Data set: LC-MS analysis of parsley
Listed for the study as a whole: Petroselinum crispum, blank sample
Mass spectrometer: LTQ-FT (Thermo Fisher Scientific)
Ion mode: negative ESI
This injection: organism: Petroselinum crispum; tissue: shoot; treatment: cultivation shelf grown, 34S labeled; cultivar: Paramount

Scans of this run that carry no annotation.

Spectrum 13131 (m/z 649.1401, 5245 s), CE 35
peak(212.992, 9) peak(244.968, 4) peak(339.292, 5) peak(353.130, 4) peak(395.679, 5) peak(503.125, 5) peak(510.083, 7) peak(530.659, 3) peak(532.846, 6) peak(538.904, 4) peak(545.143, 6) peak(552.999, 3) peak(561.008, 8) peak(574.782, 11) peak(594.357, 3) peak(602.981, 34) peak(604.805, 17) peak(605.421, 100) peak(620.126, 4) peak(621.088, 6) peak(630.233, 7) peak(645.194, 5)

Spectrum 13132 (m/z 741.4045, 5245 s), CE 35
peak(277.916, 17) peak(280.222, 20) peak(307.263, 6) peak(387.967, 7) peak(404.313, 6) peak(411.862, 12) peak(429.394, 6) peak(446.122, 9) peak(474.958, 7) peak(479.564, 17) peak(514.154, 10) peak(553.009, 11) peak(559.384, 13) peak(653.140, 6) peak(674.162, 6) peak(696.393, 100) peak(697.736, 34) peak(698.455, 8) peak(706.734, 6) peak(718.820, 32) peak(720.246, 13) peak(724.395, 40)

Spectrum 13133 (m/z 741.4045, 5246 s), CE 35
peak(403.260, 7) peak(413.440, 25) peak(415.308, 8) peak(465.497, 6) peak(491.330, 9) peak(507.347, 100) peak(525.517, 7) peak(526.369, 14) peak(584.927, 6) peak(596.710, 14) peak(617.553, 12) peak(625.674, 8) peak(647.370, 14) peak(659.229, 24) peak(667.405, 32) peak(669.479, 16) peak(683.399, 22) peak(697.176, 27) peak(698.913, 23) peak(699.637, 11) peak(706.868, 17) peak(725.663, 32)

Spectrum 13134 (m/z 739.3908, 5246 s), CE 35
peak(295.031, 3) peak(443.401, 4) peak(459.440, 2) peak(461.225, 6) peak(477.382, 13) peak(489.050, 4) peak(539.304, 3) peak(545.201, 5) peak(552.040, 2) peak(567.361, 2) peak(621.494, 4) peak(630.848, 2) peak(637.166, 5) peak(649.086, 2) peak(653.300, 4) peak(655.126, 3) peak(692.895, 28) peak(693.567, 100) peak(695.381, 3) peak(712.163, 2) peak(715.971, 3) peak(721.232, 3)

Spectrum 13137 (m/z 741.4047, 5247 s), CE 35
peak(272.123, 20) peak(277.157, 17) peak(279.310, 46) peak(280.259, 71) peak(410.424, 11) peak(445.188, 13) peak(467.943, 11) peak(478.320, 21) peak(479.244, 11) peak(489.459, 13) peak(505.522, 49) peak(512.997, 15) peak(551.352, 23) peak(673.055, 10) peak(678.527, 13) peak(679.264, 18) peak(694.247, 20) peak(695.140, 100) peak(695.762, 85) peak(697.911, 11) peak(723.010, 47) peak(723.880, 13)

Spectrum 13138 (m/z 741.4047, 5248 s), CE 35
peak(227.028, 7) peak(278.338, 34) peak(279.992, 27) peak(295.362, 11) peak(405.365, 7) peak(412.042, 24) peak(457.451, 8) peak(479.220, 15) peak(506.654, 6) peak(514.479, 9) peak(555.442, 21) peak(620.594, 31) peak(640.739, 22) peak(668.256, 11) peak(696.289, 100) peak(696.916, 32) peak(698.356, 12) peak(710.417, 7) peak(721.007, 14) peak(723.960, 18) peak(724.743, 21) peak(733.879, 14)

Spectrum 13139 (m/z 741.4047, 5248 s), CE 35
peak(277.281, 100) peak(375.464, 21) peak(412.654, 33) peak(413.354, 24) peak(484.438, 15) peak(507.519, 79) peak(558.212, 26) peak(562.880, 16) peak(597.276, 24) peak(598.338, 16) peak(608.805, 47) peak(631.501, 22) peak(647.164, 50) peak(668.635, 41) peak(682.940, 24) peak(683.762, 36) peak(697.206, 24) peak(699.245, 60) peak(707.257, 23) peak(723.245, 48) peak(725.372, 35) peak(734.324, 19)

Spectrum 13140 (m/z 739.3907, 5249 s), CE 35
peak(233.173, 2) peak(277.261, 4) peak(279.254, 64) peak(280.127, 2) peak(323.036, 2) peak(349.388, 2) peak(443.195, 3) peak(461.390, 3) peak(477.413, 7) peak(621.231, 3) peak(657.774, 3) peak(692.827, 7) peak(693.502, 100) peak(695.232, 3) peak(696.692, 1) peak(703.293, 2) peak(709.647, 4) peak(721.457, 2) peak(722.197, 2) peak(730.645, 1)

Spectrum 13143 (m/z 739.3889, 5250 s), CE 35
peak(249.206, 2) peak(277.163, 1) peak(279.245, 56) peak(280.277, 2) peak(413.429, 2) peak(459.123, 3) peak(461.490, 8) peak(467.501, 2) peak(476.199, 1) peak(477.285, 6) peak(555.645, 4) peak(567.231, 1) peak(575.583, 4) peak(653.297, 2) peak(677.394, 2) peak(693.435, 100) peak(696.687, 4) peak(706.513, 2) peak(708.259, 3) peak(721.359, 3)

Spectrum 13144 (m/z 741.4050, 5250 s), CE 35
peak(277.240, 100) peak(278.241, 11) peak(279.194, 8) peak(377.384, 19) peak(412.696, 17) peak(421.387, 11) peak(447.232, 23) peak(478.827, 17) peak(507.329, 43) peak(510.624, 18) peak(556.754, 8) peak(579.469, 14) peak(627.723, 29) peak(654.385, 10) peak(679.903, 24) peak(681.834, 11) peak(682.850, 20) peak(699.094, 10) peak(705.419, 25) peak(715.877, 13) peak(725.453, 62) peak(728.453, 19)

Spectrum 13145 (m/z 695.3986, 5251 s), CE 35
peak(210.889, 8) peak(311.329, 15) peak(341.057, 9) peak(353.118, 13) peak(395.365, 10) peak(401.073, 14) peak(405.322, 9) peak(444.359, 13) peak(445.367, 11) peak(489.140, 12) peak(497.351, 10) peak(510.014, 11) peak(517.185, 14) peak(581.740, 9) peak(605.501, 13) peak(610.907, 10) peak(631.066, 88) peak(635.610, 14) peak(649.234, 17) peak(650.448, 12) peak(651.522, 13) peak(677.227, 100)

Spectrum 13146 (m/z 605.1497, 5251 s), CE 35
peak(268.047, 3) peak(269.214, 100) peak(311.153, 5) peak(334.324, 2) peak(335.327, 2) peak(413.222, 1) peak(431.265, 2) peak(443.146, 7) peak(447.113, 2) peak(473.247, 33) peak(541.687, 1) peak(545.267, 34) peak(547.745, 2) peak(558.350, 3) peak(559.258, 1) peak(563.182, 71) peak(586.688, 2) peak(587.725, 6)

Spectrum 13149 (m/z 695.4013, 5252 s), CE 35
peak(277.154, 27) peak(399.352, 38) peak(400.252, 26) peak(415.510, 38) peak(441.492, 41) peak(461.821, 20) peak(462.794, 18) peak(519.659, 34) peak(539.249, 18) peak(553.509, 17) peak(571.150, 17) peak(598.572, 24) peak(611.203, 31) peak(631.125, 85) peak(637.425, 15) peak(641.536, 18) peak(649.563, 55) peak(650.946, 50) peak(659.493, 15) peak(662.182, 26) peak(675.266, 19) peak(677.455, 100)

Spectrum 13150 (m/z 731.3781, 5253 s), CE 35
peak(245.075, 20) peak(253.265, 10) peak(263.211, 19) peak(281.352, 35) peak(283.291, 9) peak(311.214, 8) peak(401.370, 10) peak(437.370, 28) peak(477.571, 10) peak(481.316, 12) peak(499.355, 51) peak(504.580, 10) peak(513.316, 17) peak(521.458, 23) peak(575.502, 13) peak(638.849, 27) peak(647.080, 14) peak(687.350, 100) peak(693.943, 14) peak(695.415, 89) peak(699.552, 15) peak(714.448, 11)

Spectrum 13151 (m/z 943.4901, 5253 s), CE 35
peak(476.584, 13) peak(515.360, 9) peak(539.195, 9) peak(595.386, 30) peak(646.435, 11) peak(665.916, 6) peak(742.632, 30) peak(759.127, 19) peak(829.355, 17) peak(879.241, 23) peak(897.326, 24) peak(899.811, 35) peak(905.651, 8) peak(925.373, 100) peak(929.430, 23) peak(934.900, 18)

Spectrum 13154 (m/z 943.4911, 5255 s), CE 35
peak(515.218, 8) peak(647.008, 6) peak(647.633, 13) peak(696.033, 4) peak(719.309, 19) peak(727.281, 13) peak(753.395, 18) peak(815.378, 24) peak(853.038, 15) peak(868.587, 13) peak(884.794, 6) peak(889.352, 8) peak(895.075, 11) peak(897.658, 100) peak(907.690, 9) peak(925.596, 6)

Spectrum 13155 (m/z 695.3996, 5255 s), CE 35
peak(253.134, 15) peak(357.239, 12) peak(366.156, 19) peak(381.209, 13) peak(385.248, 18) peak(434.317, 16) peak(443.193, 13) peak(461.058, 17) peak(461.705, 28) peak(462.331, 34) peak(571.245, 33) peak(575.190, 19) peak(595.553, 10) peak(631.216, 100) peak(634.716, 14) peak(648.505, 15) peak(649.691, 8) peak(651.477, 46) peak(659.759, 15) peak(667.127, 12) peak(677.507, 99) peak(686.897, 28)

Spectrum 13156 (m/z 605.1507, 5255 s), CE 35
peak(269.050, 100) peak(269.937, 1) peak(311.121, 2) peak(341.397, 1) peak(395.210, 2) peak(443.076, 6) peak(455.491, 2) peak(473.351, 32) peak(529.341, 2) peak(536.992, 1) peak(545.195, 33) peak(558.797, 5) peak(559.444, 4) peak(563.194, 71) peak(569.282, 2) peak(586.497, 2) peak(587.523, 3)

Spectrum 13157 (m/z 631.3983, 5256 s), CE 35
peak(201.086, 77) peak(279.313, 100) peak(295.315, 59) peak(296.307, 19) peak(406.145, 11) peak(447.336, 45) peak(461.658, 24) peak(506.728, 28) peak(532.345, 13) peak(547.307, 12) peak(555.527, 13) peak(557.045, 12) peak(563.475, 27) peak(573.533, 16) peak(584.411, 14) peak(585.340, 31) peak(586.530, 12) peak(587.344, 21) peak(593.526, 26) peak(608.803, 15) peak(613.189, 53) peak(614.238, 28)

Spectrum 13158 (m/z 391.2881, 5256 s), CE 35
peak(255.157, 2) peak(299.322, 2) peak(307.245, 3) peak(319.319, 2) peak(327.304, 10) peak(337.384, 5) peak(345.285, 100) peak(347.212, 4) peak(363.217, 3) peak(373.271, 30) peak(374.460, 5)

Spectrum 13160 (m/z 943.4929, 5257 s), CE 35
peak(516.020, 6) peak(587.376, 8) peak(601.439, 14) peak(612.571, 5) peak(625.248, 13) peak(661.568, 6) peak(695.103, 11) peak(729.374, 6) peak(797.768, 31) peak(847.385, 26) peak(855.323, 8) peak(859.814, 14) peak(875.375, 11) peak(880.637, 19) peak(892.080, 60) peak(897.448, 100) peak(899.392, 13) peak(906.970, 26) peak(913.304, 29) peak(920.789, 20) peak(925.546, 71) peak(939.928, 38)

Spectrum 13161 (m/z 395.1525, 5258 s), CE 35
peak(295.231, 1) peak(349.319, 2) peak(351.224, 100)

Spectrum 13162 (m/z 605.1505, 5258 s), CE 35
peak(253.203, 1) peak(269.076, 100) peak(304.238, 1) peak(311.133, 8) peak(406.946, 1) peak(443.178, 4) peak(446.374, 1) peak(455.268, 1) peak(473.261, 27) peak(474.238, 2) peak(477.668, 2) peak(481.503, 1) peak(541.090, 6) peak(545.216, 35) peak(547.292, 1) peak(558.371, 2) peak(560.512, 2) peak(561.456, 2) peak(563.298, 77) peak(577.124, 3) peak(586.402, 2) peak(587.246, 9)

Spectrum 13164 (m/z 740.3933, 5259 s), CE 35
peak(254.307, 5) peak(272.158, 6) peak(279.334, 95) peak(280.264, 14) peak(347.132, 4) peak(459.138, 6) peak(461.357, 4) peak(477.292, 23) peak(478.435, 4) peak(499.552, 7) peak(567.054, 5) peak(570.507, 6) peak(596.708, 4) peak(622.659, 4) peak(643.401, 7) peak(672.389, 11) peak(680.196, 6) peak(694.066, 52) peak(694.701, 100) peak(696.474, 7) peak(697.423, 8) peak(722.553, 20)

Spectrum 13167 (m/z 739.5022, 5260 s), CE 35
peak(249.160, 5) peak(279.264, 58) peak(423.354, 2) peak(443.307, 3) peak(453.417, 3) peak(459.316, 3) peak(461.424, 8) peak(477.383, 20) peak(479.280, 1) peak(515.502, 1) peak(593.321, 2) peak(619.444, 1) peak(623.870, 1) peak(652.968, 4) peak(689.452, 1) peak(691.182, 1) peak(692.836, 10) peak(693.471, 100) peak(694.993, 3) peak(721.238, 5) peak(722.339, 4) peak(730.275, 3)

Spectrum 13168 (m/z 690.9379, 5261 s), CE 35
peak(265.079, 30) peak(369.133, 52) peak(395.181, 27) peak(411.315, 70) peak(451.242, 28) peak(514.008, 66) peak(541.229, 38) peak(557.345, 57) peak(569.875, 36) peak(576.391, 33) peak(587.208, 60) peak(588.229, 31) peak(593.138, 26) peak(606.924, 39) peak(623.463, 54) peak(629.207, 49) peak(631.541, 52) peak(634.283, 27) peak(644.883, 40) peak(645.881, 64) peak(655.945, 41) peak(672.858, 100)

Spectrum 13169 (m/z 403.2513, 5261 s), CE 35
peak(135.022, 6) peak(149.016, 11) peak(152.957, 9) peak(166.991, 6) peak(179.177, 3) peak(190.065, 7) peak(206.830, 6) peak(229.215, 7) peak(244.249, 4) peak(253.256, 4) peak(303.360, 3) peak(309.326, 4) peak(334.721, 9) peak(339.184, 51) peak(341.315, 7) peak(345.955, 5) peak(357.159, 100) peak(359.108, 34) peak(360.830, 4) peak(367.036, 4) peak(385.357, 79) peak(388.148, 3)

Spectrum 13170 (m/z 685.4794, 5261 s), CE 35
peak(255.277, 27) peak(279.309, 100) peak(295.177, 4) peak(329.305, 2) peak(338.122, 2) peak(361.371, 5) peak(423.406, 6) peak(502.252, 3) peak(527.224, 2) peak(531.213, 2) peak(539.245, 2) peak(582.995, 3) peak(587.438, 2) peak(625.574, 4) peak(639.826, 6) peak(641.617, 4) peak(649.245, 9) peak(653.288, 6) peak(660.835, 2) peak(667.023, 24) peak(668.292, 11) peak(669.592, 2)

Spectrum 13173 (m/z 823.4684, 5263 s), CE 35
peak(261.178, 2) peak(405.204, 2) peak(415.340, 2) peak(492.426, 3) peak(545.523, 3) peak(549.160, 2) peak(563.228, 2) peak(567.359, 28) peak(585.376, 100) peak(643.493, 6) peak(652.132, 3) peak(661.539, 5) peak(683.151, 2) peak(688.404, 3) peak(759.086, 3) peak(776.717, 2) peak(777.915, 4) peak(779.473, 2) peak(786.647, 4) peak(787.330, 2) peak(788.390, 1) peak(805.331, 20)

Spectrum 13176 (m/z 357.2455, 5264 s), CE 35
peak(159.157, 3) peak(173.081, 5) peak(187.083, 5) peak(201.131, 2) peak(215.025, 4) peak(217.144, 2) peak(229.116, 5) peak(243.095, 3) peak(255.243, 6) peak(257.272, 2) peak(271.173, 3) peak(273.102, 3) peak(285.153, 7) peak(287.318, 2) peak(295.037, 2) peak(299.337, 6) peak(311.251, 5) peak(313.162, 8) peak(321.364, 3) peak(323.252, 11) peak(339.285, 100) peak(341.357, 10)
